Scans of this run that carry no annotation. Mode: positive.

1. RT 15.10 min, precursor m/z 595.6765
peaks = [
    (213.043, 3.0),
    (255.121, 36.9),
    (256.220, 3.1),
    (271.154, 22.3),
    (272.117, 3.8),
    (273.172, 2.6),
    (313.144, 100.0),
    (314.177, 15.1)
]

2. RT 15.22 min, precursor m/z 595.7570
peaks = [
    (255.145, 28.9),
    (271.116, 23.9),
    (272.116, 2.6),
    (313.154, 100.0),
    (314.190, 16.0),
    (469.208, 2.3),
    (537.464, 2.3)
]

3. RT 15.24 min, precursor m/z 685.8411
peaks = [
    (207.178, 18.1),
    (405.162, 19.5),
    (507.678, 26.3),
    (513.315, 26.0),
    (515.329, 100.0),
    (515.509, 25.6),
    (586.803, 30.9),
    (597.347, 28.2),
    (607.179, 22.8),
    (615.209, 19.8),
    (639.469, 51.5),
    (640.229, 29.2),
    (641.392, 19.8),
    (649.480, 18.1),
    (666.319, 28.0),
    (668.400, 21.9),
    (681.193, 28.5),
    (683.388, 62.8)
]

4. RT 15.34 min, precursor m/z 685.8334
peaks = [
    (331.116, 22.7),
    (377.178, 28.0),
    (405.112, 80.2),
    (417.492, 62.1),
    (428.334, 75.4),
    (515.344, 100.0),
    (540.605, 25.0),
    (556.334, 22.2),
    (601.366, 27.2),
    (616.288, 26.4),
    (617.275, 26.7),
    (629.214, 52.9),
    (633.491, 20.1),
    (638.397, 40.8),
    (641.150, 37.3),
    (651.678, 25.1),
    (666.459, 22.6),
    (680.616, 70.8)
]

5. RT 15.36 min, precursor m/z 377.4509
peaks = [
    (183.119, 14.5),
    (185.099, 8.3),
    (197.106, 7.5),
    (199.174, 6.5),
    (209.162, 6.7),
    (213.146, 9.3),
    (223.142, 7.7),
    (227.230, 9.2),
    (251.147, 40.6),
    (252.136, 7.0),
    (253.153, 21.1),
    (269.219, 9.6),
    (279.149, 8.0),
    (283.197, 15.0),
    (293.209, 100.0),
    (294.159, 15.6),
    (297.264, 13.8),
    (307.194, 19.5)
]

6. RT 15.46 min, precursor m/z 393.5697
peaks = [
    (199.078, 8.5),
    (211.140, 6.8),
    (213.060, 3.6),
    (223.168, 4.1),
    (227.121, 4.4),
    (249.113, 3.6),
    (251.153, 7.9),
    (253.066, 4.2),
    (265.162, 3.8),
    (267.123, 14.3),
    (268.116, 100.0),
    (269.173, 42.3),
    (270.124, 4.9),
    (283.189, 4.2),
    (291.195, 4.4),
    (309.183, 4.7),
    (335.247, 11.8),
    (375.247, 7.3)
]

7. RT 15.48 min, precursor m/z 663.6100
peaks = [
    (336.176, 3.3),
    (449.175, 3.2),
    (489.357, 2.3),
    (490.396, 4.1),
    (495.217, 28.2),
    (496.241, 24.4),
    (497.330, 2.8),
    (549.167, 5.8),
    (549.351, 2.2),
    (551.273, 93.5),
    (551.695, 2.4),
    (552.260, 27.4),
    (553.248, 2.8),
    (607.314, 100.0),
    (607.933, 3.3),
    (608.297, 23.8)
]

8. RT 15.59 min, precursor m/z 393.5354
peaks = [
    (134.087, 5.5),
    (149.025, 6.6),
    (150.026, 5.4),
    (195.092, 7.2),
    (199.130, 6.8),
    (211.124, 6.2),
    (213.088, 6.6),
    (239.143, 4.3),
    (245.071, 9.3),
    (267.171, 20.0),
    (268.154, 100.0),
    (269.145, 41.9),
    (283.173, 5.5),
    (301.199, 10.3),
    (323.157, 5.3),
    (335.245, 16.5),
    (348.231, 6.1),
    (375.271, 16.5)
]

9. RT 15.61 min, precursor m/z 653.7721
peaks = [
    (271.107, 6.7),
    (313.208, 33.1),
    (314.187, 6.3),
    (329.186, 23.9),
    (330.133, 4.6),
    (331.133, 3.8),
    (337.290, 2.0),
    (371.197, 100.0),
    (372.214, 15.9),
    (373.247, 3.1),
    (541.285, 2.1)
]

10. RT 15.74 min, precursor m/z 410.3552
peaks = [
    (134.107, 9.3),
    (143.999, 2.5),
    (162.081, 38.5),
    (163.143, 4.9),
    (190.062, 72.3),
    (191.062, 7.2),
    (195.104, 2.5),
    (283.143, 100.0),
    (284.124, 15.4),
    (287.996, 4.3),
    (289.025, 25.9),
    (289.951, 2.2),
    (364.265, 2.6),
    (379.247, 3.5),
    (393.197, 2.2)
]

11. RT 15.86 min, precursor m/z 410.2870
peaks = [
    (134.139, 8.2),
    (162.088, 28.4),
    (163.066, 2.2),
    (190.083, 67.8),
    (191.027, 4.5),
    (283.165, 100.0),
    (284.149, 21.3),
    (287.140, 3.5),
    (288.142, 3.8),
    (288.842, 9.6),
    (289.081, 13.2),
    (290.028, 2.9),
    (363.288, 2.6),
    (391.257, 3.9),
    (393.257, 2.5)
]

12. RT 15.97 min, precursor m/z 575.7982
peaks = [
    (259.202, 34.5),
    (263.186, 28.4),
    (295.260, 39.1),
    (297.283, 28.2),
    (313.259, 36.5),
    (319.140, 25.1),
    (339.086, 35.8),
    (339.401, 38.8),
    (341.147, 28.2),
    (377.306, 28.8),
    (393.204, 90.4),
    (503.171, 31.3),
    (535.140, 100.0),
    (536.157, 54.9),
    (544.387, 57.3),
    (544.673, 28.0),
    (546.721, 28.3),
    (559.195, 29.0)
]

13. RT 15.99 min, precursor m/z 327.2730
peaks = [
    (131.062, 8.9),
    (137.084, 5.1),
    (184.222, 5.9),
    (186.235, 100.0),
    (187.226, 20.5),
    (198.958, 13.1),
    (230.058, 9.9),
    (231.081, 16.2),
    (246.061, 5.5),
    (250.108, 9.6),
    (263.058, 4.8),
    (270.130, 6.2),
    (285.115, 6.4),
    (286.183, 5.0),
    (295.050, 13.2),
    (299.096, 5.7),
    (300.084, 6.6),
    (307.290, 9.1)
]

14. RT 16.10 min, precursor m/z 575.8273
peaks = [
    (295.144, 21.3),
    (319.295, 20.1),
    (340.227, 81.6),
    (341.239, 17.4),
    (393.135, 62.6),
    (405.059, 25.9),
    (406.682, 17.7),
    (408.687, 17.2),
    (453.324, 33.7),
    (528.616, 16.6),
    (529.302, 24.8),
    (530.073, 15.9),
    (535.355, 100.0),
    (539.401, 16.5),
    (544.408, 18.0),
    (545.493, 30.6),
    (556.477, 23.9),
    (557.515, 20.8)
]

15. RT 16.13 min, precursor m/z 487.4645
peaks = [
    (229.140, 9.8),
    (305.112, 100.0),
    (306.152, 11.3),
    (315.269, 8.2),
    (339.222, 11.8),
    (347.160, 7.9),
    (394.412, 9.3),
    (408.267, 7.8),
    (429.283, 8.6),
    (430.367, 9.2),
    (441.231, 13.0),
    (443.275, 12.1),
    (445.257, 45.1),
    (446.332, 8.9),
    (447.189, 8.9),
    (468.352, 7.8),
    (479.293, 7.9),
    (485.266, 17.6)
]

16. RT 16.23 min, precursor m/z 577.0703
peaks = [
    (237.165, 13.9),
    (245.232, 2.8),
    (253.135, 15.8),
    (265.262, 4.5),
    (295.164, 44.6),
    (296.172, 9.8),
    (325.288, 4.1),
    (355.077, 3.0),
    (393.182, 16.4),
    (394.240, 4.3),
    (487.399, 2.7),
    (515.287, 3.3),
    (535.368, 94.0),
    (536.378, 33.3),
    (537.708, 3.2),
    (545.404, 2.8),
    (558.263, 3.1),
    (575.348, 100.0)
]

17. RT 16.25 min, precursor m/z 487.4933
peaks = [
    (305.147, 100.0),
    (341.238, 10.1),
    (342.228, 12.1),
    (344.292, 7.5),
    (345.196, 9.1),
    (409.284, 11.2),
    (429.312, 10.4),
    (441.302, 8.9),
    (443.116, 13.8),
    (444.301, 7.3),
    (445.293, 38.1),
    (446.316, 12.1),
    (455.333, 7.4),
    (463.994, 8.0),
    (468.299, 7.1),
    (471.293, 13.2),
    (479.334, 7.6),
    (485.256, 22.5)
]

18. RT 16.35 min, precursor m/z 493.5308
peaks = [
    (269.101, 15.0),
    (270.150, 2.8),
    (381.245, 100.0),
    (382.248, 22.9)
]

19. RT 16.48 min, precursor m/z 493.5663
peaks = [
    (241.081, 2.3),
    (264.264, 3.2),
    (265.259, 4.0),
    (269.143, 16.7),
    (329.180, 2.9),
    (368.306, 2.2),
    (381.221, 100.0),
    (382.199, 16.3),
    (383.265, 2.9),
    (403.074, 3.8),
    (447.073, 4.0),
    (463.819, 2.8),
    (471.226, 6.7),
    (471.744, 4.3),
    (472.305, 3.9),
    (474.296, 2.3),
    (475.120, 3.5),
    (477.167, 2.8)
]

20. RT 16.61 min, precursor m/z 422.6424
peaks = [
    (134.110, 33.2),
    (135.050, 3.4),
    (148.106, 16.3),
    (162.148, 2.2),
    (195.078, 3.9),
    (196.103, 2.7),
    (296.261, 7.8),
    (322.272, 9.3),
    (323.235, 3.7),
    (336.275, 100.0),
    (337.272, 38.0),
    (338.240, 4.5),
    (350.258, 7.7),
    (351.299, 6.2),
    (352.172, 3.2),
    (364.242, 4.1)
]

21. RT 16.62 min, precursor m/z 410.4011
peaks = [
    (134.080, 7.5),
    (162.070, 30.6),
    (163.044, 2.4),
    (190.039, 62.8),
    (191.119, 7.6),
    (283.132, 100.0),
    (284.170, 20.2),
    (288.030, 3.0),
    (288.236, 2.4),
    (289.088, 24.4),
    (363.328, 4.2)
]

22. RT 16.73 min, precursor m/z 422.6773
peaks = [
    (134.108, 18.9),
    (148.108, 13.5),
    (162.185, 3.2),
    (296.324, 3.2),
    (322.257, 9.8),
    (336.247, 100.0),
    (337.249, 32.3),
    (338.285, 5.7),
    (350.254, 14.4),
    (351.324, 4.2),
    (352.297, 3.7),
    (364.314, 3.5),
    (377.222, 2.0)
]

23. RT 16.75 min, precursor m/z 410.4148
peaks = [
    (134.115, 8.5),
    (162.080, 34.3),
    (163.143, 2.9),
    (190.075, 55.0),
    (191.084, 5.6),
    (283.149, 100.0),
    (284.150, 16.5),
    (289.083, 19.0),
    (289.823, 2.8),
    (363.249, 3.9)
]

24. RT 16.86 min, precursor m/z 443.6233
peaks = [
    (261.083, 100.0),
    (266.081, 19.5),
    (301.097, 12.0),
    (302.090, 9.8),
    (305.217, 11.1),
    (306.716, 10.0),
    (315.135, 12.2),
    (327.158, 14.8),
    (329.134, 13.1),
    (337.106, 25.7),
    (397.138, 10.9),
    (400.388, 10.6),
    (403.152, 10.0),
    (424.287, 12.8),
    (425.186, 16.3),
    (426.195, 18.3),
    (427.361, 12.3),
    (428.300, 12.3)
]

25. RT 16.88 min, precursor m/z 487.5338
peaks = [
    (261.126, 9.1),
    (299.107, 10.5),
    (305.108, 100.0),
    (306.181, 11.3),
    (315.190, 14.1),
    (331.329, 10.4),
    (336.146, 11.9),
    (337.158, 10.1),
    (344.147, 11.3),
    (345.162, 9.1),
    (359.267, 9.0),
    (415.198, 12.2),
    (429.299, 10.2),
    (441.299, 25.6),
    (445.294, 31.4),
    (446.256, 20.7),
    (471.273, 14.7),
    (485.267, 11.5)
]

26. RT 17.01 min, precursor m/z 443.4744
peaks = [
    (224.992, 36.8),
    (260.022, 47.8),
    (261.079, 100.0),
    (270.162, 24.3),
    (271.199, 24.2),
    (274.939, 37.0),
    (295.084, 23.1),
    (306.812, 29.3),
    (317.710, 32.1),
    (329.181, 33.0),
    (329.705, 23.0),
    (358.987, 25.9),
    (362.991, 22.2),
    (399.263, 21.5),
    (416.031, 35.4),
    (424.185, 32.5),
    (425.240, 22.0),
    (426.178, 20.6)
]

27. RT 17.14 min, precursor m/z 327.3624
peaks = [
    (131.086, 10.3),
    (151.148, 10.2),
    (158.954, 9.3),
    (184.231, 18.7),
    (184.915, 7.8),
    (186.221, 100.0),
    (187.138, 18.0),
    (191.013, 7.3),
    (199.031, 24.1),
    (215.080, 9.6),
    (230.021, 11.2),
    (231.046, 26.6),
    (232.025, 18.7),
    (285.054, 10.4),
    (292.173, 9.1),
    (295.131, 7.8),
    (299.131, 8.5),
    (319.178, 7.3)
]

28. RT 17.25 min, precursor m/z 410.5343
peaks = [
    (134.115, 12.5),
    (135.128, 2.8),
    (162.084, 29.7),
    (163.134, 3.6),
    (190.055, 65.1),
    (191.008, 7.5),
    (283.135, 100.0),
    (284.122, 22.1),
    (288.209, 5.0),
    (289.044, 21.0),
    (289.915, 2.2)
]

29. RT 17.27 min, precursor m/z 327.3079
peaks = [
    (131.043, 9.1),
    (149.084, 5.1),
    (158.896, 5.8),
    (186.226, 100.0),
    (187.196, 12.9),
    (195.084, 5.0),
    (199.007, 28.2),
    (230.048, 12.4),
    (231.044, 17.2),
    (231.950, 6.6),
    (246.114, 8.5),
    (265.055, 8.5),
    (271.068, 10.8),
    (283.249, 5.1),
    (284.138, 6.0),
    (293.171, 7.2),
    (295.190, 14.3),
    (299.132, 7.0)
]

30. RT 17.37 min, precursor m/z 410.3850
peaks = [
    (134.092, 7.1),
    (162.101, 28.6),
    (163.098, 3.8),
    (190.065, 57.3),
    (191.042, 2.8),
    (195.040, 2.6),
    (283.159, 100.0),
    (284.152, 16.1),
    (288.178, 2.5),
    (289.075, 19.8),
    (363.337, 5.1),
    (391.149, 2.6)
]

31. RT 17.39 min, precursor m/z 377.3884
peaks = [
    (157.104, 7.7),
    (183.112, 12.9),
    (185.126, 7.7),
    (195.099, 10.7),
    (197.104, 7.6),
    (223.137, 7.2),
    (227.218, 8.2),
    (237.120, 7.6),
    (251.131, 42.9),
    (252.139, 10.7),
    (253.196, 20.4),
    (269.220, 13.1),
    (283.230, 17.2),
    (293.156, 100.0),
    (294.166, 20.2),
    (297.198, 11.8),
    (307.226, 21.3),
    (335.287, 9.0)
]

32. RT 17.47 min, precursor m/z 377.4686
peaks = [
    (157.062, 9.7),
    (183.042, 10.5),
    (195.040, 10.3),
    (197.171, 10.2),
    (213.117, 5.9),
    (227.166, 7.5),
    (237.077, 7.5),
    (251.155, 31.2),
    (252.133, 6.5),
    (253.152, 23.0),
    (265.260, 6.9),
    (279.174, 8.0),
    (283.243, 11.5),
    (293.184, 100.0),
    (294.197, 20.3),
    (297.240, 11.1),
    (307.216, 16.5),
    (335.209, 8.0)
]

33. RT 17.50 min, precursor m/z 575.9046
peaks = [
    (161.197, 24.5),
    (235.120, 57.2),
    (291.140, 42.5),
    (313.220, 26.0),
    (319.194, 26.3),
    (340.280, 84.7),
    (341.257, 34.4),
    (393.174, 100.0),
    (405.219, 40.7),
    (453.274, 89.3),
    (454.285, 30.3),
    (533.265, 22.1),
    (535.544, 22.9),
    (556.460, 25.7),
    (557.273, 67.3),
    (559.422, 38.7),
    (573.359, 44.6),
    (574.307, 42.4)
]

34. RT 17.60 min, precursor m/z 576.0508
peaks = [
    (211.079, 80.5),
    (235.090, 73.3),
    (251.165, 56.6),
    (263.125, 49.9),
    (265.182, 91.3),
    (291.189, 82.5),
    (340.150, 85.3),
    (377.211, 49.9),
    (405.220, 59.0),
    (453.300, 71.7),
    (461.249, 100.0),
    (462.251, 88.6),
    (503.475, 45.8),
    (508.710, 54.7),
    (516.115, 49.8),
    (533.225, 64.9),
    (557.323, 49.3),
    (574.446, 63.6)
]

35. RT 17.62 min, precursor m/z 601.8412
peaks = [
    (245.294, 16.1),
    (263.263, 20.6),
    (265.198, 100.0),
    (319.274, 18.4),
    (388.312, 20.3),
    (415.257, 42.7),
    (416.392, 17.2),
    (454.665, 18.8),
    (527.459, 55.8),
    (545.471, 31.1),
    (546.179, 16.1),
    (546.791, 20.3),
    (557.267, 22.6),
    (577.533, 19.6),
    (581.262, 20.7),
    (584.280, 26.8),
    (584.455, 26.4),
    (599.198, 22.1)
]

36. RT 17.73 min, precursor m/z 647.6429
peaks = [
    (235.003, 9.4),
    (273.040, 3.4),
    (291.096, 13.5),
    (292.133, 3.6),
    (311.191, 3.2),
    (329.115, 9.1),
    (330.164, 5.2),
    (347.084, 9.5),
    (385.210, 39.6),
    (386.181, 5.8),
    (423.190, 5.4),
    (441.266, 100.0),
    (442.296, 28.8),
    (536.273, 3.8),
    (591.303, 53.8),
    (592.337, 17.0),
    (593.300, 3.6),
    (629.340, 2.9)
]

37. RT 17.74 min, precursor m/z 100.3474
peaks = [
    (100.617, 100.0)
]

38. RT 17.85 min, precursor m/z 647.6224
peaks = [
    (235.066, 14.4),
    (273.121, 6.7),
    (291.046, 15.6),
    (311.178, 5.3),
    (329.135, 21.1),
    (330.102, 4.2),
    (347.166, 14.7),
    (385.206, 41.5),
    (386.210, 6.8),
    (403.191, 6.1),
    (441.225, 100.0),
    (442.205, 24.4),
    (443.279, 2.7),
    (479.227, 3.9),
    (535.255, 6.5),
    (591.331, 45.4),
    (592.308, 8.9),
    (593.309, 7.4)
]

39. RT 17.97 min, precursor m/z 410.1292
peaks = [
    (134.168, 8.4),
    (162.090, 27.8),
    (163.092, 3.3),
    (190.072, 64.2),
    (191.084, 5.3),
    (283.159, 100.0),
    (284.160, 16.5),
    (287.110, 3.1),
    (289.086, 17.8),
    (289.980, 3.4),
    (379.212, 3.3)
]

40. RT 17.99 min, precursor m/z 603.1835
peaks = [
    (263.221, 32.4),
    (265.218, 49.4),
    (335.194, 25.9),
    (339.315, 100.0),
    (342.366, 24.0),
    (509.469, 32.1),
    (522.326, 24.9),
    (527.497, 34.3),
    (545.392, 27.1),
    (547.370, 29.2),
    (548.428, 24.8),
    (558.068, 35.7),
    (574.069, 32.6),
    (581.240, 35.4),
    (582.961, 32.3),
    (584.680, 49.6),
    (586.016, 38.3),
    (601.380, 25.7)
]

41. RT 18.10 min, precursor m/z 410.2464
peaks = [
    (134.114, 11.0),
    (162.083, 36.6),
    (163.038, 5.5),
    (190.037, 66.4),
    (191.082, 7.4),
    (283.173, 100.0),
    (284.172, 18.2),
    (287.125, 2.7),
    (288.108, 3.5),
    (288.684, 2.6),
    (289.054, 22.3),
    (393.197, 2.1)
]

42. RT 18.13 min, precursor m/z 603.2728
peaks = [
    (263.184, 45.5),
    (265.133, 45.5),
    (339.252, 30.2),
    (430.960, 39.2),
    (529.665, 31.5),
    (538.676, 30.1),
    (545.396, 100.0),
    (545.718, 33.8),
    (560.551, 34.4),
    (561.286, 34.7),
    (567.071, 43.5),
    (574.054, 38.9),
    (580.920, 37.1),
    (581.279, 30.8),
    (581.912, 36.4),
    (585.498, 33.1),
    (592.647, 40.8),
    (593.147, 30.7)
]

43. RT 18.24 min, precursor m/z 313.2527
peaks = [
    (145.052, 9.8),
    (199.111, 15.7),
    (203.092, 9.2),
    (217.147, 9.7),
    (225.136, 17.5),
    (227.187, 47.4),
    (228.115, 26.7),
    (229.109, 8.6),
    (231.155, 16.4),
    (239.101, 12.3),
    (243.118, 10.6),
    (253.141, 30.5),
    (257.071, 19.9),
    (267.179, 100.0),
    (268.149, 11.3),
    (277.194, 9.8),
    (283.774, 9.7),
    (295.184, 49.1)
]

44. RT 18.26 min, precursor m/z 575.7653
peaks = [
    (251.100, 73.7),
    (320.186, 33.8),
    (326.212, 100.0),
    (339.026, 25.5),
    (340.249, 52.9),
    (453.178, 27.1),
    (453.361, 24.8),
    (454.293, 25.7),
    (461.207, 97.3),
    (527.792, 41.3),
    (529.585, 37.2),
    (531.152, 21.6),
    (535.839, 22.7),
    (548.559, 22.6),
    (551.970, 41.1),
    (552.677, 27.0),
    (555.942, 26.3),
    (557.185, 27.1)
]

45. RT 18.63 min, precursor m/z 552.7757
peaks = [
    (359.927, 13.3),
    (361.878, 100.0),
    (362.857, 15.1),
    (453.297, 7.9),
    (455.194, 8.1),
    (472.790, 7.0),
    (490.040, 9.5),
    (490.453, 6.2),
    (490.822, 11.3),
    (491.255, 16.3),
    (491.979, 12.7),
    (492.348, 11.9),
    (493.344, 9.8),
    (493.825, 6.5),
    (495.597, 6.4),
    (522.723, 9.1),
    (523.518, 13.7),
    (523.795, 13.7)
]

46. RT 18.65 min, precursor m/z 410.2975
peaks = [
    (134.086, 9.9),
    (162.092, 32.9),
    (163.098, 2.4),
    (190.039, 68.7),
    (191.074, 3.6),
    (283.155, 100.0),
    (284.143, 23.6),
    (289.055, 26.0),
    (289.994, 2.2),
    (319.881, 2.2),
    (329.967, 2.2),
    (384.012, 2.3),
    (389.447, 2.5),
    (390.862, 2.6),
    (391.286, 2.7),
    (403.024, 2.0)
]

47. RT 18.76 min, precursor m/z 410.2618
peaks = [
    (134.167, 7.4),
    (162.083, 36.1),
    (163.193, 2.8),
    (190.032, 75.1),
    (191.069, 5.4),
    (283.141, 100.0),
    (284.170, 20.1),
    (288.216, 4.6),
    (289.082, 25.2)
]

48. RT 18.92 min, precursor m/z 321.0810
peaks = [
    (261.084, 3.4),
    (261.923, 7.5),
    (273.831, 8.5),
    (274.785, 4.1),
    (275.812, 12.4),
    (283.069, 3.3),
    (289.103, 4.0),
    (291.809, 4.2),
    (292.924, 7.6),
    (293.826, 46.0),
    (295.790, 7.4),
    (297.012, 3.4),
    (297.772, 100.0),
    (298.315, 4.2),
    (298.773, 16.4),
    (299.889, 2.7),
    (301.096, 3.2),
    (315.766, 4.4)
]

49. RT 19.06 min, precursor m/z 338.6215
peaks = [
    (128.061, 8.8),
    (189.961, 7.0),
    (207.064, 8.0),
    (222.022, 77.3),
    (223.065, 9.5),
    (235.041, 15.3),
    (251.917, 6.7),
    (258.022, 7.9),
    (275.929, 7.3),
    (277.044, 22.5),
    (278.892, 19.0),
    (293.859, 27.1),
    (294.795, 6.8),
    (305.084, 7.1),
    (314.953, 9.5),
    (319.060, 100.0),
    (320.984, 8.4),
    (335.992, 6.6)
]

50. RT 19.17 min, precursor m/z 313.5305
peaks = [
    (123.015, 15.3),
    (137.132, 18.4),
    (197.050, 20.4),
    (199.134, 16.3),
    (201.165, 15.3),
    (205.053, 14.5),
    (221.100, 13.4),
    (227.150, 67.8),
    (228.172, 35.9),
    (231.125, 14.6),
    (239.151, 18.2),
    (251.172, 19.2),
    (253.148, 37.6),
    (257.078, 28.2),
    (267.169, 100.0),
    (271.106, 14.7),
    (277.111, 19.5),
    (295.238, 43.0)
]

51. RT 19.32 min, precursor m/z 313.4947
peaks = [
    (109.059, 15.2),
    (157.122, 14.3),
    (173.038, 36.7),
    (191.076, 16.6),
    (201.154, 17.1),
    (211.105, 25.4),
    (213.120, 20.0),
    (217.112, 17.3),
    (225.035, 16.0),
    (227.197, 100.0),
    (228.111, 74.8),
    (239.065, 25.7),
    (253.127, 50.5),
    (254.029, 15.4),
    (257.167, 25.1),
    (267.149, 99.6),
    (268.220, 15.6),
    (295.160, 79.6)
]

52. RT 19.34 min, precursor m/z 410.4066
peaks = [
    (134.078, 6.4),
    (162.100, 35.2),
    (163.113, 4.3),
    (178.193, 2.7),
    (190.045, 53.5),
    (191.107, 7.3),
    (283.145, 100.0),
    (284.182, 17.8),
    (285.063, 2.3),
    (288.063, 4.1),
    (288.290, 3.3),
    (288.732, 5.0),
    (289.139, 18.0),
    (290.255, 2.4),
    (379.164, 3.3),
    (383.024, 2.8),
    (400.685, 2.3)
]

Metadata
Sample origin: Fungi
Acquired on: amaZon X
Preparation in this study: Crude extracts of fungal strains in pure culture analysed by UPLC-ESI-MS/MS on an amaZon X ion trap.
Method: UPLC-ESI-MS/MS, amaZon X
Setting: root endosphere isolate
Material: crude extract of pure fungal culture
Study: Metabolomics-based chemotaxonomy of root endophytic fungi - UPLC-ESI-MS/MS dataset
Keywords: Endophytes, Fungi
